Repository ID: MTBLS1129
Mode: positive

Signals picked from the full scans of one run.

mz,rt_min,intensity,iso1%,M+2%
236.999,2.87,3.0e3,-,-
523.933,2.88,1.6e4,91,-
501.603,2.88,4.6e3,95,-
539.783,2.88,3.0e3,28,-
393.452,2.89,2.2e4,-,-
393.952,2.89,4.0e3,-,-
558.314,2.89,3.6e3,86,-
474.907,2.89,2.8e3,-,-
360.192,2.89,2.7e3,-,-
184.003,2.89,9.8e3,-,-
282.907,2.89,3.6e3,-,-
516.312,2.89,3.4e3,-,-
785.388,2.89,2.7e3,97,-
637.867,2.89,2.6e3,94,-
416.249,2.90,6.7e3,38,-
274.968,2.90,3.2e3,-,-
681.381,2.90,9.6e3,76,-
703.366,2.90,3.2e3,65,-
271.920,2.90,3.1e3,-,-
383.708,2.90,3.1e3,49,-
692.370,2.90,2.8e3,82,-
475.328,2.90,2.6e3,-,-
525.288,2.91,9.4e3,20,-
156.041,2.91,4.7e3,-,-
481.715,2.91,4.0e3,50,-
467.240,2.91,3.0e3,63,-
547.782,2.91,2.8e3,57,-
445.007,2.91,2.7e3,63,-
520.332,2.91,1.8e4,-,-
462.742,2.91,1.7e4,46,-
434.233,2.91,5.4e3,50,-
321.480,2.91,3.8e3,-,-
445.258,2.91,3.4e3,-,-
423.259,2.92,9.4e3,16,-
236.073,2.92,2.8e3,-,-
370.547,2.92,2.7e3,73,-
423.756,2.92,4.2e3,36,-
199.188,2.92,3.8e3,-,-
572.813,2.93,1.2e4,58,-
591.784,2.93,4.7e3,53,-
583.801,2.93,3.7e3,58,-
231.910,2.93,5.0e3,-,-
471.258,2.93,3.4e3,-,-
471.006,2.93,3.1e3,54,-
564.319,2.94,1.6e4,59,-
394.862,2.94,3.8e3,64,-
483.760,2.94,3.5e3,58,-
256.954,2.94,3.1e3,-,-
621.838,2.95,4.8e3,83,-
610.845,2.95,1.5e4,66,-
514.802,2.95,1.0e4,59,-
412.882,2.95,6.0e3,-,-
441.271,2.95,5.1e3,-,-
618.826,2.95,4.7e3,27,-
82.014,2.95,3.5e3,-,-
661.323,2.95,3.3e3,49,-
448.209,2.96,5.6e3,74,-
90.526,2.96,3.8e3,-,-
441.767,2.96,3.0e3,-,-
564.358,2.97,1.0e4,25,-
544.516,2.97,5.1e3,33,-
569.310,2.97,4.9e3,-,-
544.267,2.97,4.1e3,109,-
725.685,2.97,3.8e3,67,-
112.978,2.98,8.5e3,-,-
531.733,2.98,4.5e3,62,-
577.325,2.98,6.7e3,89,-
522.201,2.98,5.4e3,59,-
433.247,2.98,4.2e3,54,-
433.495,2.98,4.1e3,-,-
503.233,2.98,2.7e3,54,-
441.293,2.99,5.2e3,48,-
611.969,3.00,1.7e4,109,-
459.981,3.00,7.7e3,-,-
468.717,3.00,4.5e3,61,-
468.966,3.00,4.2e3,29,-
624.617,3.00,3.9e3,91,-
592.364,3.00,3.6e3,33,-
917.451,3.00,2.9e3,110,-
271.916,3.00,2.7e3,-,-
437.251,3.00,5.4e3,36,-
555.353,3.00,2.8e3,66,-
183.185,3.01,4.1e3,-,-
600.339,3.01,3.8e3,41,-
616.662,3.01,2.8e3,119,-
316.055,3.02,1.7e4,-,-
188.919,3.02,1.1e4,-,-
151.035,3.02,6.3e3,-,-
216.950,3.02,3.4e3,-,-
229.143,3.02,3.2e3,-,-
282.907,3.02,3.6e3,-,-
691.326,3.02,3.1e3,68,-
564.039,3.02,2.8e3,-,-
272.933,3.03,9.1e3,-,-
563.286,3.03,5.9e3,90,-
750.708,3.03,3.4e3,-,-
604.296,3.03,2.6e3,-,-
608.385,3.03,5.9e3,27,-
652.028,3.03,4.1e3,122,-
784.355,3.03,4.0e3,-,-
472.769,3.04,3.6e3,67,-
553.951,3.04,3.1e3,83,-
665.348,3.05,3.3e3,-,-
646.844,3.06,1.1e4,72,-
257.975,3.06,7.2e3,-,-
231.907,3.06,5.7e3,-,-
444.216,3.06,2.7e3,61,-
270.205,3.06,2.7e3,-,-
457.006,3.06,2.6e3,62,-
520.266,3.06,1.4e4,88,-
779.897,3.06,5.4e3,79,-
532.915,3.06,3.5e3,76,-
457.259,3.06,3.0e3,-,-
689.712,3.07,2.2e4,-,-
861.886,3.07,1.4e4,-,-
540.040,3.07,9.1e3,-,-
870.868,3.07,5.5e3,-,-
688.908,3.08,1.9e4,56,-
860.883,3.08,1.3e4,-,-
539.789,3.08,7.5e3,69,-
257.979,3.08,7.0e3,-,-
870.622,3.08,4.8e3,93,-
719.380,3.08,4.3e3,80,-
282.903,3.08,3.3e3,-,-
870.366,3.08,2.7e3,-,-
481.234,3.08,6.7e3,75,-
645.076,3.08,3.1e3,51,-
408.211,3.08,2.9e3,-,-
491.940,3.09,7.4e3,84,-
569.637,3.09,5.0e3,92,-
536.247,3.09,3.8e3,83,-
652.412,3.09,3.6e3,-,-
236.995,3.09,2.7e3,-,-
556.989,3.09,2.2e4,89,-
427.731,3.09,3.7e3,-,-
491.258,3.09,3.2e3,80,-
427.480,3.10,3.7e3,53,-
682.888,3.10,2.7e3,-,-
843.374,3.10,2.2e4,92,-
675.303,3.10,2.1e4,-,-
872.885,3.10,1.7e4,-,-
698.506,3.10,1.7e4,-,-
697.708,3.10,1.5e4,62,-
871.881,3.10,1.4e4,-,-
675.505,3.10,1.3e4,-,-
674.702,3.10,1.2e4,62,-
843.122,3.10,1.2e4,-,-
881.868,3.10,5.5e3,58,-
881.615,3.10,5.4e3,96,-
834.974,3.10,5.2e3,104,-
852.859,3.10,3.5e3,93,-
326.067,3.10,2.9e3,-,-
852.612,3.10,2.8e3,149,-
881.367,3.10,2.6e3,-,-
539.298,3.11,1.4e4,84,-
808.441,3.11,4.4e3,87,-
443.008,3.11,4.1e3,-,-
442.755,3.11,3.9e3,64,-
610.309,3.11,2.8e3,-,-
590.818,3.11,3.7e3,60,-
551.946,3.11,3.2e3,-,-
726.340,3.12,8.9e3,74,-
497.211,3.12,2.8e3,86,-
451.217,3.12,2.0e4,19,-
552.303,3.12,5.0e3,70,-
245.086,3.12,4.2e3,-,-
489.733,3.13,3.4e3,68,-
326.826,3.13,3.3e3,-,-
680.351,3.13,3.1e3,-,-
422.550,3.13,3.0e3,-,-
655.890,3.13,3.8e3,98,-
789.332,3.14,6.7e3,-,-
876.810,3.14,4.5e3,-,-
717.575,3.14,9.0e3,-,-
717.756,3.14,6.6e3,-,-
876.696,3.14,3.7e3,87,-
717.937,3.14,3.1e3,-,-
692.867,3.14,3.0e3,80,-
273.166,3.15,1.7e4,13,-
229.139,3.15,1.2e4,13,-
724.343,3.15,4.1e3,78,-
239.088,3.16,2.2e4,-,-
173.079,3.16,3.0e3,-,-
168.023,3.16,2.7e3,-,-
301.069,3.16,2.6e3,-,-
572.832,3.16,9.4e3,62,-
217.107,3.16,6.5e3,-,-
260.185,3.16,3.9e3,-,-
549.312,3.16,3.3e3,51,-
271.916,3.16,2.6e3,-,-
358.713,3.17,6.5e3,36,-
394.871,3.17,2.6e3,76,-
257.979,3.17,7.2e3,-,-
541.282,3.18,3.1e3,-,-
612.881,3.19,6.8e3,79,-
569.271,3.19,5.4e3,88,-
477.306,3.19,4.1e3,54,-
464.284,3.19,3.8e3,51,-
503.785,3.22,7.5e3,-,-
503.537,3.22,7.0e3,65,-
671.044,3.22,3.5e3,101,-
282.903,3.22,3.3e3,-,-
188.069,3.22,2.8e3,-,-
430.243,3.22,1.8e4,-,-
561.303,3.24,2.9e3,-,-
555.042,3.25,2.9e3,-,-
645.593,3.25,2.8e3,-,-
645.339,3.25,2.6e3,92,-
339.047,3.26,1.2e4,16,-
545.555,3.26,1.1e4,-,-
545.303,3.26,8.3e3,81,-
450.040,3.26,7.9e3,17,-
726.735,3.26,6.6e3,121,-
472.025,3.26,4.6e3,-,-
282.903,3.26,3.5e3,-,-
411.004,3.26,3.3e3,-,-
546.057,3.26,3.1e3,-,-
554.788,3.26,2.8e3,-,-
739.385,3.26,2.8e3,72,-
772.443,3.26,1.1e4,32,-
622.347,3.26,1.0e4,63,-
215.049,3.26,7.0e3,-,-
592.366,3.26,4.9e3,-,-
633.334,3.26,4.9e3,55,-
641.323,3.26,4.6e3,50,-
367.042,3.26,2.8e3,-,-
427.884,3.27,3.3e3,77,-
695.758,3.27,2.6e3,-,-
259.203,3.27,1.2e4,-,-
382.194,3.27,3.3e3,-,-
218.151,3.28,3.8e3,-,-
673.359,3.28,2.6e3,85,-
215.092,3.29,3.8e3,-,-
203.063,3.30,7.1e3,-,-
581.286,3.30,2.8e3,44,-
631.341,3.30,2.7e3,-,-
644.359,3.30,2.6e3,-,-
758.428,3.30,1.3e4,37,-
736.445,3.30,1.3e4,30,-
315.078,3.30,4.4e3,-,-
578.352,3.30,2.7e3,-,-
406.652,3.31,4.3e3,-,-
550.628,3.31,4.3e3,86,-
717.395,3.31,2.8e3,-,-
634.992,3.32,2.9e3,-,-
285.131,3.32,1.7e4,-,-
906.189,3.32,5.3e3,-,-
369.146,3.32,3.5e3,-,-
725.351,3.32,2.8e3,-,-
705.646,3.33,9.8e3,-,-
905.917,3.33,7.5e3,-,-
604.620,3.33,7.2e3,-,-
830.758,3.33,6.6e3,-,-
848.264,3.33,4.6e3,-,-
724.849,3.33,4.5e3,133,-
869.814,3.33,3.9e3,-,-
604.761,3.33,3.8e3,-,-
870.423,3.33,2.9e3,-,-
769.609,3.33,1.8e4,-,-
939.628,3.33,1.2e4,229,-
712.080,3.33,1.0e4,-,-
247.086,3.33,8.7e3,-,-
906.006,3.33,7.5e3,-,-
849.757,3.33,7.0e3,-,-
846.568,3.33,6.9e3,-,-
664.611,3.33,6.8e3,-,-
996.409,3.33,6.0e3,-,-
944.065,3.33,5.5e3,-,-
772.784,3.33,5.2e3,-,-
771.243,3.33,4.3e3,-,-
943.953,3.33,4.1e3,92,-
712.366,3.33,3.8e3,-,-
870.015,3.33,3.7e3,-,-
996.805,3.33,3.5e3,-,-
713.723,3.33,3.2e3,155,-
771.419,3.33,3.2e3,-,-
772.969,3.33,3.0e3,-,-
944.512,3.33,3.0e3,-,-
803.186,3.33,2.6e3,-,-
939.735,3.34,2.1e4,-,-
846.367,3.34,1.9e4,-,-
712.152,3.34,8.1e3,-,-
664.743,3.34,6.8e3,-,-
849.862,3.34,6.8e3,-,-
906.096,3.34,6.7e3,-,-
725.033,3.34,6.6e3,-,-
944.176,3.34,5.0e3,-,-
839.406,3.34,4.3e3,-,-
713.836,3.34,4.1e3,79,-
591.641,3.34,4.0e3,92,-
848.465,3.34,3.7e3,-,-
638.148,3.34,3.4e3,-,-
708.301,3.34,3.1e3,-,-
906.279,3.34,3.1e3,-,-
703.570,3.34,2.7e3,-,-
651.205,3.34,1.9e4,-,-
651.360,3.34,9.0e3,-,-
553.809,3.34,6.0e3,58,-
713.946,3.34,4.7e3,-,-
848.166,3.34,4.3e3,-,-
846.667,3.34,3.8e3,-,-
572.778,3.34,3.0e3,-,-
778.750,3.34,2.9e3,-,-
704.582,3.34,2.9e3,-,-
612.309,3.34,2.7e3,-,-
767.165,3.34,2.6e3,-,-
858.409,3.35,1.5e4,-,-
858.208,3.35,1.2e4,25,-
846.466,3.35,1.1e4,-,-
715.344,3.35,1.0e4,117,-
858.807,3.35,9.1e3,-,-
859.011,3.35,6.4e3,-,-
715.176,3.35,4.8e3,63,-
759.557,3.35,4.6e3,-,-
865.998,3.35,3.6e3,-,-
474.743,3.35,3.4e3,46,-
788.429,3.35,3.0e3,56,-
721.996,3.35,3.0e3,-,-
592.367,3.35,2.3e4,26,-
715.509,3.35,1.4e4,43,-
858.609,3.35,1.3e4,-,-
732.452,3.35,9.7e3,32,-
715.844,3.35,8.7e3,-,-
858.007,3.35,5.2e3,-,-
576.372,3.35,4.5e3,-,-
721.835,3.35,3.3e3,67,-
866.197,3.35,3.3e3,-,-
865.797,3.35,3.1e3,-,-
545.054,3.35,3.0e3,-,-
726.066,3.35,2.8e3,82,-
910.529,3.35,2.7e3,-,-
574.358,3.36,6.9e3,30,-
516.544,3.36,6.8e3,-,-
516.294,3.36,6.6e3,-,-
688.056,3.36,4.8e3,117,-
556.346,3.36,4.6e3,30,-
839.299,3.36,3.6e3,-,-
708.387,3.36,3.3e3,-,-
240.150,3.36,1.5e4,-,-
940.296,3.36,1.3e4,-,-
734.465,3.36,7.8e3,-,-
536.281,3.36,6.9e3,56,-
940.518,3.36,5.0e3,-,-
832.798,3.36,4.5e3,-,-
832.599,3.36,3.7e3,-,-
733.449,3.36,3.6e3,-,-
724.651,3.36,3.6e3,194,-
694.168,3.36,3.6e3,-,-
832.994,3.36,3.5e3,-,-
833.199,3.36,2.8e3,-,-
738.142,3.36,2.6e3,-,-
940.173,3.37,2.1e4,-,-
944.400,3.37,3.9e3,-,-
940.183,3.37,2.3e4,-,-
942.393,3.37,1.5e4,84,-
940.408,3.37,8.2e3,-,-
641.247,3.37,6.3e3,108,-
759.703,3.37,2.9e3,-,-
841.101,3.37,2.9e3,-,-
628.600,3.37,2.9e3,85,-
998.937,3.38,1.4e4,-,-
999.061,3.38,8.0e3,-,-
693.599,3.38,6.4e3,-,-
998.813,3.39,2.1e4,-,-
694.411,3.39,5.9e3,82,-
341.130,3.39,2.8e3,-,-
886.830,3.39,2.7e3,-,-
888.001,3.39,1.1e4,-,-
999.189,3.39,3.8e3,-,-
999.314,3.39,2.9e3,-,-
830.352,3.40,9.6e3,-,-
922.728,3.40,5.7e3,-,-
830.665,3.40,5.6e3,-,-
755.235,3.40,4.8e3,-,-
834.952,3.40,4.5e3,-,-
991.376,3.41,1.6e4,-,-
991.498,3.41,1.1e4,-,-
881.227,3.41,9.8e3,-,-
692.381,3.41,3.3e3,-,-
991.753,3.41,3.1e3,-,-
933.059,3.41,1.6e4,-,-
998.876,3.41,1.6e4,-,-
932.941,3.41,1.5e4,-,-
991.438,3.41,1.3e4,-,-
933.176,3.41,1.0e4,-,-
922.616,3.41,6.4e3,-,-
991.185,3.42,1.8e4,-,-
991.562,3.42,8.0e3,-,-
933.292,3.42,7.7e3,-,-
922.502,3.42,7.0e3,-,-
991.685,3.42,4.8e3,-,-
834.255,3.42,3.2e3,-,-
203.063,3.43,8.3e3,-,-
916.263,3.43,3.6e3,-,-
758.427,3.43,7.5e3,-,-
881.452,3.43,5.5e3,-,-
718.435,3.43,4.1e3,-,-
236.999,3.43,3.0e3,-,-
805.387,3.44,9.9e3,-,-
805.187,3.44,9.8e3,22,-
